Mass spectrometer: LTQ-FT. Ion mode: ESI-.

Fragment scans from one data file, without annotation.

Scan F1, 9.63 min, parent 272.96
mz | Abundance
---: | ---:
115.01 | 6
158.91 | 100
228.88 | 23

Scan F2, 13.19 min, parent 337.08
mz | Abundance
---: | ---:
277.05 | 100

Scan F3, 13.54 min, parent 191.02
mz | Abundance
---: | ---:
110.87 | 100
172.93 | 37

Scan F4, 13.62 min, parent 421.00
mz | Abundance
---: | ---:
190.96 | 100
403.06 | 4

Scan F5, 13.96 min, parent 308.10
mz | Abundance
---: | ---:
127.93 | 100

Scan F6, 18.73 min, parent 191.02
mz | Abundance
---: | ---:
110.88 | 100
172.91 | 19

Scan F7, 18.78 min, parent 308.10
mz | Abundance
---: | ---:
127.94 | 100

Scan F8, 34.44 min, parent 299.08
mz | Abundance
---: | ---:
136.95 | 100

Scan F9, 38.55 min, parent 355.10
mz | Abundance
---: | ---:
134.07 | 4
159.99 | 5
175.02 | 40
193.09 | 100
217.02 | 66
235.04 | 11
265.16 | 5
295.09 | 6

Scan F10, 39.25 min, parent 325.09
mz | Abundance
---: | ---:
112.98 | 4
149.00 | 5
193.01 | 100
235.11 | 11
265.11 | 11

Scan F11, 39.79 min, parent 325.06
mz | Abundance
---: | ---:
112.99 | 4
148.97 | 3
193.03 | 100

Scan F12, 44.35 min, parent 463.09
mz | Abundance
---: | ---:
300.06 | 21
301.06 | 100

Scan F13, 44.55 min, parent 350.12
mz | Abundance
---: | ---:
142.02 | 29
186.01 | 100
204.11 | 79
221.11 | 4
246.15 | 4

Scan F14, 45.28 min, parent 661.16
mz | Abundance
---: | ---:
323.04 | 3
338.07 | 10
339.08 | 12
353.15 | 70
354.19 | 100

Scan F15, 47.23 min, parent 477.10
mz | Abundance
---: | ---:
271.16 | 5
285.17 | 8
299.10 | 6
314.07 | 100
315.10 | 37
327.11 | 3
329.20 | 3
357.09 | 25

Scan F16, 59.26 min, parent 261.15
mz | Abundance
---: | ---:
243.15 | 100

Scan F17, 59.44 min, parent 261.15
mz | Abundance
---: | ---:
243.14 | 100

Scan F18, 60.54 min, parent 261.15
mz | Abundance
---: | ---:
243.14 | 100

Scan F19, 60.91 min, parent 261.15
mz | Abundance
---: | ---:
243.15 | 100

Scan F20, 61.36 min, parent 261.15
mz | Abundance
---: | ---:
243.14 | 100

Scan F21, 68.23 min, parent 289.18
mz | Abundance
---: | ---:
271.17 | 100

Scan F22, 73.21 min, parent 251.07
mz | Abundance
---: | ---:
182.99 | 1
193.08 | 1
206.38 | 2
207.14 | 2
208.16 | 1
209.27 | 2
221.94 | 2
222.91 | 3
251.06 | 100

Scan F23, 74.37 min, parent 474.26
mz | Abundance
---: | ---:
277.19 | 100

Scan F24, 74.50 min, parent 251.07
mz | Abundance
---: | ---:
160.90 | 1
205.06 | 1
206.13 | 1
207.10 | 2
208.23 | 4
209.24 | 1
221.21 | 1
222.21 | 2
223.09 | 3
224.12 | 1
233.18 | 2
251.07 | 100

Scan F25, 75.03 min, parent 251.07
mz | Abundance
---: | ---:
169.02 | 1
191.09 | 1
206.05 | 1
207.09 | 6
208.03 | 2
209.16 | 1
220.93 | 1
222.10 | 1
223.16 | 2
224.19 | 1
233.11 | 1
251.08 | 100

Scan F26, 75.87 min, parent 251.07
mz | Abundance
---: | ---:
148.96 | 1
160.92 | 1
177.08 | 1
191.14 | 1
204.90 | 1
207.17 | 4
208.11 | 2
208.78 | 2
221.97 | 1
223.17 | 5
233.12 | 3
251.07 | 100

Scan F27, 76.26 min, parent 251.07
mz | Abundance
---: | ---:
88.91 | 1
97.11 | 1
114.97 | 1
143.11 | 1
149.00 | 1
165.11 | 1
178.96 | 1
205.22 | 1
207.01 | 5
208.08 | 2
209.21 | 4
220.93 | 1
222.26 | 2
223.13 | 4
232.84 | 3
251.07 | 100

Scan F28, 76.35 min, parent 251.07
mz | Abundance
---: | ---:
159.01 | 1
177.12 | 1
179.94 | 1
182.98 | 1
205.09 | 1
207.10 | 2
208.13 | 5
209.21 | 1
209.95 | 1
222.07 | 2
223.14 | 3
233.16 | 3
251.07 | 100

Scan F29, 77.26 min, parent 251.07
mz | Abundance
---: | ---:
153.17 | 1
177.05 | 2
179.00 | 2
180.08 | 1
189.01 | 1
191.09 | 1
194.13 | 1
195.25 | 1
204.98 | 2
207.16 | 7
208.04 | 5
209.12 | 2
221.05 | 2
222.03 | 2
222.96 | 1
224.25 | 1
233.16 | 5
251.08 | 100

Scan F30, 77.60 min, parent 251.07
mz | Abundance
---: | ---:
138.07 | 1
160.96 | 2
179.09 | 2
181.11 | 1
195.01 | 1
207.16 | 5
208.12 | 3
209.33 | 1
222.08 | 2
223.15 | 2
233.00 | 4
251.08 | 100

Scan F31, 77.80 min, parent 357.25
mz | Abundance
---: | ---:
271.34 | 4
299.25 | 3
311.19 | 4
323.20 | 7
339.24 | 100
341.39 | 18

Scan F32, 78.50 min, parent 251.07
mz | Abundance
---: | ---:
124.94 | 1
160.99 | 1
176.89 | 1
179.07 | 2
181.16 | 1
187.16 | 1
191.15 | 2
197.16 | 1
203.86 | 1
204.97 | 2
207.25 | 4
208.16 | 4
209.18 | 1
215.19 | 1
221.22 | 1
222.05 | 1
223.12 | 5
224.09 | 1
233.20 | 3
235.75 | 1
251.08 | 100

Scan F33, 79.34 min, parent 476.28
mz | Abundance
---: | ---:
279.24 | 100

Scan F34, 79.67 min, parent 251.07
mz | Abundance
---: | ---:
82.92 | 1
88.96 | 1
123.05 | 1
124.86 | 1
135.07 | 1
149.10 | 1
159.05 | 1
174.97 | 1
181.08 | 1
183.20 | 1
191.41 | 1
195.14 | 1
205.04 | 1
207.05 | 5
208.06 | 4
209.14 | 3
222.05 | 3
223.17 | 5
232.90 | 6
251.08 | 100

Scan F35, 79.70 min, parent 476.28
mz | Abundance
---: | ---:
279.24 | 100

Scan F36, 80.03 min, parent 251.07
mz | Abundance
---: | ---:
88.69 | 2
97.02 | 1
116.85 | 1
127.17 | 1
137.02 | 2
143.05 | 1
163.04 | 1
167.08 | 1
177.13 | 1
179.15 | 2
183.20 | 1
189.05 | 2
191.15 | 1
193.19 | 2
194.86 | 2
205.18 | 4
207.09 | 12
208.14 | 3
209.26 | 5
222.11 | 2
223.05 | 3
223.92 | 1
231.10 | 1
233.18 | 8
251.07 | 100

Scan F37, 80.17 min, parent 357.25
mz | Abundance
---: | ---:
227.11 | 3
271.27 | 3
297.34 | 13
323.26 | 8
339.26 | 100
341.29 | 18

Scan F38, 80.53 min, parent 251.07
mz | Abundance
---: | ---:
89.03 | 1
127.01 | 1
146.09 | 2
151.07 | 1
152.94 | 1
167.03 | 1
178.10 | 1
179.01 | 1
183.16 | 1
190.03 | 1
205.15 | 1
207.15 | 8
208.09 | 2
209.29 | 3
220.75 | 2
221.82 | 4
223.07 | 6
233.03 | 8
235.09 | 1
251.06 | 100

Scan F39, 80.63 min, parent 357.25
mz | Abundance
---: | ---:
257.08 | 4
297.36 | 8
323.42 | 8
339.25 | 100
341.20 | 15

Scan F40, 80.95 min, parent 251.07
mz | Abundance
---: | ---:
86.88 | 1
97.04 | 1
101.14 | 2
161.22 | 2
172.85 | 1
173.97 | 1
179.07 | 4
181.00 | 1
188.90 | 2
192.19 | 2
203.19 | 1
204.92 | 4
206.85 | 6
207.47 | 1
209.27 | 3
220.93 | 2
222.10 | 1
223.10 | 5
233.13 | 9
236.14 | 1
251.07 | 100

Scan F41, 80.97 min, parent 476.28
mz | Abundance
---: | ---:
279.27 | 100

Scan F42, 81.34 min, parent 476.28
mz | Abundance
---: | ---:
279.24 | 100

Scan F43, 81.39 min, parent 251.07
mz | Abundance
---: | ---:
96.94 | 1
120.96 | 1
137.05 | 2
161.04 | 2
190.98 | 2
195.07 | 2
203.24 | 2
204.98 | 1
205.80 | 1
207.13 | 5
208.06 | 2
209.15 | 5
221.03 | 1
222.26 | 2
223.05 | 8
233.22 | 6
234.24 | 1
234.87 | 1
251.07 | 100

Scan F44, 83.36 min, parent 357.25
mz | Abundance
---: | ---:
285.31 | 4
313.18 | 3
323.33 | 16
339.26 | 100
341.35 | 13

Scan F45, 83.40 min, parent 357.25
mz | Abundance
---: | ---:
243.22 | 3
257.15 | 4
271.35 | 7
285.25 | 6
297.34 | 4
323.26 | 12
339.25 | 100
341.28 | 12

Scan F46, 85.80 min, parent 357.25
mz | Abundance
---: | ---:
215.16 | 6
229.25 | 4
285.28 | 3
297.37 | 4
299.29 | 5
313.23 | 3
323.32 | 13
339.25 | 100
341.22 | 25

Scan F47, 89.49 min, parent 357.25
mz | Abundance
---: | ---:
171.04 | 5
201.13 | 4
215.17 | 4
229.13 | 5
243.20 | 6
255.35 | 5
257.17 | 4
263.31 | 4
271.29 | 4
285.24 | 5
297.12 | 7
299.30 | 9
315.40 | 4
321.39 | 4
323.45 | 6
339.26 | 100
341.33 | 25

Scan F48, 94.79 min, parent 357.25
mz | Abundance
---: | ---:
229.12 | 5
257.20 | 5
271.28 | 3
285.27 | 8
297.37 | 4
299.18 | 3
323.39 | 6
339.24 | 100
341.35 | 13
